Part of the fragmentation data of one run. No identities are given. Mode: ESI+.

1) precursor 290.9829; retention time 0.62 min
- Very strong, above 50% of base peak: 172.988 194.964
- Strong, 15-50%: 90.867 114.029 179.936 195.965 204.958 206.968 234.959 290.980

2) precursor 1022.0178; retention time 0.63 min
- Very strong, above 50% of base peak: 943.996
- Strong, 15-50%: 107.053 297.044 336.117 731.239 773.389 904.632 944.126 944.976 1001.969

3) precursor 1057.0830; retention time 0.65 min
- Very strong, above 50% of base peak: 136.079 836.627 943.985 944.035
- Strong, 15-50%: 137.079 601.715 657.219 747.261 750.027 755.039

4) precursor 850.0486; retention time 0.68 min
- Very strong, above 50% of base peak: 330.966 565.372 695.975 701.272 807.996
- Strong, 15-50%: 198.058 563.977 584.980 693.802 809.026

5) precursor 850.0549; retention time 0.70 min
- Very strong, above 50% of base peak: 807.993
- Strong, 15-50%: 370.195 394.855 429.876 447.239 451.948 562.754 633.261 693.986 811.036

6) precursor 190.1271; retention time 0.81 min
- Very strong, above 50% of base peak: 114.091 133.056 159.074
- Strong, 15-50%: 114.940 116.961 131.970 144.061 146.065 164.935 172.071

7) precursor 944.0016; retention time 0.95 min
- Very strong, above 50% of base peak: 519.302 943.997
- Strong, 15-50%: 321.140 359.108 407.005 421.854 507.478 660.949 707.653 739.106

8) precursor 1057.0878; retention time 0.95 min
- Very strong, above 50% of base peak: 943.987
- Strong, 15-50%: 136.074 137.086 688.173 945.001 946.002 1027.045
- Medium, 4-15%: 726.617 847.223 917.685

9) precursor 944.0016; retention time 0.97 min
- Very strong, above 50% of base peak: 943.993
- Strong, 15-50%: 129.046 415.907 433.490 498.528 529.855 570.775 610.702 697.073 903.009

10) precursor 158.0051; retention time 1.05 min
- Very strong, above 50% of base peak: 97.961 99.487
- Strong, 15-50%: 106.993

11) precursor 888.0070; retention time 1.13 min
- Very strong, above 50% of base peak: 519.392
- Strong, 15-50%: 107.969 161.829 212.885 283.910 329.920 369.199 419.874 471.711 560.782

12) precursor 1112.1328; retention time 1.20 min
- Very strong, above 50% of base peak: 174.092 175.093 191.117
- Strong, 15-50%: 159.066 177.017 194.028 534.469 538.734 615.651 1049.685

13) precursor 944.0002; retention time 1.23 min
- Very strong, above 50% of base peak: 943.991
- Strong, 15-50%: 248.944 426.831 474.720 612.105 637.108 677.967 686.743 787.700 879.633

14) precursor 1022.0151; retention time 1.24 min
- Very strong, above 50% of base peak: 943.992
- Strong, 15-50%: 173.077 447.701 469.880 494.785 620.826 716.400 844.035 944.735 944.991

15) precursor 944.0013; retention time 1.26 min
- Very strong, above 50% of base peak: 132.981 356.173 390.934 400.005 507.482 518.830 583.840 611.716 713.628 845.678

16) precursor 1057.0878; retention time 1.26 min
- Very strong, above 50% of base peak: 943.990
- Strong, 15-50%: 107.960 132.119 136.075 137.077 182.796 367.275 388.360 943.470 977.928

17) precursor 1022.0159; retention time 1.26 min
- Very strong, above 50% of base peak: 943.984
- Strong, 15-50%: 306.893 528.486 616.891 624.805 819.623 944.067 944.222 945.127 945.966

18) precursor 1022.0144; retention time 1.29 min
- Very strong, above 50% of base peak: 944.009
- Strong, 15-50%: 216.952 619.751 651.176 659.686 708.686 790.037 943.940 944.100 944.995

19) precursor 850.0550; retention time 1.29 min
- Very strong, above 50% of base peak: 807.995
- Strong, 15-50%: 179.024 237.955 340.289 503.982 685.253 694.018 719.232 743.061 808.995

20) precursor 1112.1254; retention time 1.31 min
- Very strong, above 50% of base peak: 174.090
- Strong, 15-50%: 88.863 146.057 159.074 175.095 191.117 194.045 464.855 584.051 781.729

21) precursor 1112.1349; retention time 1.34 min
- Very strong, above 50% of base peak: 174.091
- Strong, 15-50%: 144.099 148.075 159.066 160.077 175.092 191.119 238.163 693.692 1047.975

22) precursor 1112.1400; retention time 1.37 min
- Very strong, above 50% of base peak: 174.092
- Strong, 15-50%: 157.002 174.061 175.094 863.686
- Medium, 4-15%: 99.115 174.123 439.982 997.977 1039.938

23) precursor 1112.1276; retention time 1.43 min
- Very strong, above 50% of base peak: 174.093
- Strong, 15-50%: 133.050 133.988 145.819 148.073 175.097 176.104 187.059 191.119 549.957

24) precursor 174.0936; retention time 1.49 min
- Very strong, above 50% of base peak: 106.040 130.067 131.052 146.064 158.063 159.067 160.073
- Strong, 15-50%: 107.047 140.929 156.867

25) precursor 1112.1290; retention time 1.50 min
- Very strong, above 50% of base peak: 174.092
- Strong, 15-50%: 175.097 191.115
- Medium, 4-15%: 73.937 165.022 176.102 191.070 687.651 751.756 808.883

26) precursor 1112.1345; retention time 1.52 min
- Very strong, above 50% of base peak: 174.091
- Strong, 15-50%: 133.053 191.118
- Medium, 4-15%: 134.057 148.075 150.185 158.820 164.004 175.095 195.103

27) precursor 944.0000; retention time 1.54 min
- Very strong, above 50% of base peak: 157.082 174.092 211.146 423.327 446.973 492.949 635.426 662.756 816.378 935.563

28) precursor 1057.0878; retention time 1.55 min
- Very strong, above 50% of base peak: 943.993
- Strong, 15-50%: 76.873 133.036 136.075 136.130 149.045 583.171 726.949 784.776 829.079

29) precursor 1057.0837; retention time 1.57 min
- Very strong, above 50% of base peak: 136.074 943.993
- Strong, 15-50%: 137.086 140.047 175.026 481.859 486.185 651.212 706.643 944.995

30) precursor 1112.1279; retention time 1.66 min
- Very strong, above 50% of base peak: 174.092
- Medium, 4-15%: 133.057 146.056 175.094 176.100 191.118 192.119
- Weak, below 4%: 176.118 751.729

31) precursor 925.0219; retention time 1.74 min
- Very strong, above 50% of base peak: 922.010
- Strong, 15-50%: 789.990 923.012
- Medium, 4-15%: 341.943 453.945 565.956 677.979 678.990 769.966 790.997

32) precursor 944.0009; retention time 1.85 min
- Very strong, above 50% of base peak: 317.896 377.962 465.847 482.501 529.103 545.959 562.791 727.362 743.484 748.915

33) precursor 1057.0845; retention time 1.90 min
- Very strong, above 50% of base peak: 136.075 943.999
- Strong, 15-50%: 470.376 591.859 702.701 748.632 781.040 869.562 881.618 944.993

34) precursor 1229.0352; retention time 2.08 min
- Very strong, above 50% of base peak: 1229.038
- Strong, 15-50%: 198.961 292.141 308.268 458.866 516.932 860.232 943.970 984.985 1155.587

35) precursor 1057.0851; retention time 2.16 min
- Very strong, above 50% of base peak: 136.074 943.987
- Strong, 15-50%: 52.038 114.105 531.257 766.325 945.003 945.955 947.288 996.016

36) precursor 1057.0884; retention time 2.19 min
- Very strong, above 50% of base peak: 136.073 944.011
- Strong, 15-50%: 234.998 548.021 564.100 591.162 944.993 945.993 984.018 988.737

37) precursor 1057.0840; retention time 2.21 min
- Very strong, above 50% of base peak: 136.071 943.987 944.991
- Strong, 15-50%: 73.033 550.232 683.342 790.104 914.270 1011.997 1026.350

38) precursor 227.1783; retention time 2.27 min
- Very strong, above 50% of base peak: 114.092
- Strong, 15-50%: 114.967 115.093 126.966 143.030 156.979 159.089 167.921 209.115

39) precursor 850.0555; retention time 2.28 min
- Very strong, above 50% of base peak: 807.997
- Strong, 15-50%: 248.903 299.955 319.946 548.226 584.440 655.984 709.719 808.992 810.032

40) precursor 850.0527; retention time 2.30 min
- Very strong, above 50% of base peak: 807.996
- Strong, 15-50%: 177.979 190.048 276.984 299.924 350.970 729.118 748.294 807.326 808.611

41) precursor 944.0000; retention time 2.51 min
- Very strong, above 50% of base peak: 426.490 944.001
- Strong, 15-50%: 107.967 442.855 451.495 493.051 507.478 656.713 724.884 805.778

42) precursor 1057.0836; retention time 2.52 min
- Very strong, above 50% of base peak: 136.075 896.316 944.001
- Strong, 15-50%: 137.076 525.881 550.437 638.626 640.030 836.247 996.029

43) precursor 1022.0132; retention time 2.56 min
- Very strong, above 50% of base peak: 943.999
- Strong, 15-50%: 107.966 253.800 494.372 659.807 664.714 674.122 696.830 736.321 923.039

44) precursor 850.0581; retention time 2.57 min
- Very strong, above 50% of base peak: 288.009 694.011 808.000 809.771
- Strong, 15-50%: 236.952 359.957 370.975 444.481 486.751 516.728

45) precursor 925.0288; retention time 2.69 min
- Very strong, above 50% of base peak: 922.007
- Strong, 15-50%: 923.008
- Medium, 4-15%: 341.930 677.965 789.982
- Weak, below 4%: 247.931 250.923 321.930 562.206 790.987

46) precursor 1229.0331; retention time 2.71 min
- Very strong, above 50% of base peak: 146.194 225.077 307.253 371.908 583.974 626.886 660.943 922.007 930.602 1039.726

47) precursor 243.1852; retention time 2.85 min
- Very strong, above 50% of base peak: 102.092 123.118
- Strong, 15-50%: 93.077 98.105 121.101 128.105 151.983 167.070 196.109 199.933

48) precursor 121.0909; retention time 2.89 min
- Very strong, above 50% of base peak: 74.084 105.032 106.070 115.055
- Strong, 15-50%: 115.130

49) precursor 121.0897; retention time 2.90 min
- Very strong, above 50% of base peak: 57.022 79.516 103.206

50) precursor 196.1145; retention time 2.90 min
- Very strong, above 50% of base peak: 101.950 122.955 129.076 156.967 167.075 168.083
- Strong, 15-50%: 104.958 131.076 174.965 174.986

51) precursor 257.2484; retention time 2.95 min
- Very strong, above 50% of base peak: 102.092 145.050
- Strong, 15-50%: 80.998 81.055 99.059 103.110 123.118 128.105 167.084 202.107

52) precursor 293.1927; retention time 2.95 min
- Very strong, above 50% of base peak: 123.121 145.049 160.135 202.110
- Strong, 15-50%: 56.890 102.088 122.102 124.122 146.098 162.077

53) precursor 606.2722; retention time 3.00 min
- Very strong, above 50% of base peak: 297.077
- Strong, 15-50%: 298.080 310.202
- Medium, 4-15%: 134.929 226.947 299.093 319.858 324.222 368.122 567.337

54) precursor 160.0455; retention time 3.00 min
- Very strong, above 50% of base peak: 89.036 118.069 127.051 139.054 142.066
- Strong, 15-50%: 48.973 105.931 113.964 156.083 158.095

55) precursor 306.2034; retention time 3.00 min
- Very strong, above 50% of base peak: 117.068 141.073 201.089
- Strong, 15-50%: 131.046 143.088 159.085 171.082 173.104 175.075 236.126

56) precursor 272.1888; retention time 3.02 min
- Very strong, above 50% of base peak: 201.047
- Strong, 15-50%: 219.060
- Medium, 4-15%: 88.073 100.032 167.092 171.033 183.036 184.117 201.080 243.057

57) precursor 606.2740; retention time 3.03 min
- Very strong, above 50% of base peak: 297.077
- Strong, 15-50%: 202.109 208.899 246.904 261.100 298.083 299.084 486.286 568.381
- Medium, 4-15%: 297.778

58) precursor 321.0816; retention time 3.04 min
- Very strong, above 50% of base peak: 167.074 274.020 276.019
- Strong, 15-50%: 155.157 180.081 194.094 247.989 275.024 277.023
- Medium, 4-15%: 101.018

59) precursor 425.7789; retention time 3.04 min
- Very strong, above 50% of base peak: 202.107
- Strong, 15-50%: 110.097 123.118 126.059 143.097 184.133 251.289 255.023 313.208 351.030

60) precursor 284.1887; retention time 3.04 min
- Very strong, above 50% of base peak: 99.045 123.115 145.052 202.107
- Strong, 15-50%: 101.024 108.066 200.953 203.106 228.120 243.147

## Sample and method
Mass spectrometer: maXis
Sample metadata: dose: 10 µM; extract: methanol; run type: standard
Title: NIH Pharmacologically Active Library
MassIVE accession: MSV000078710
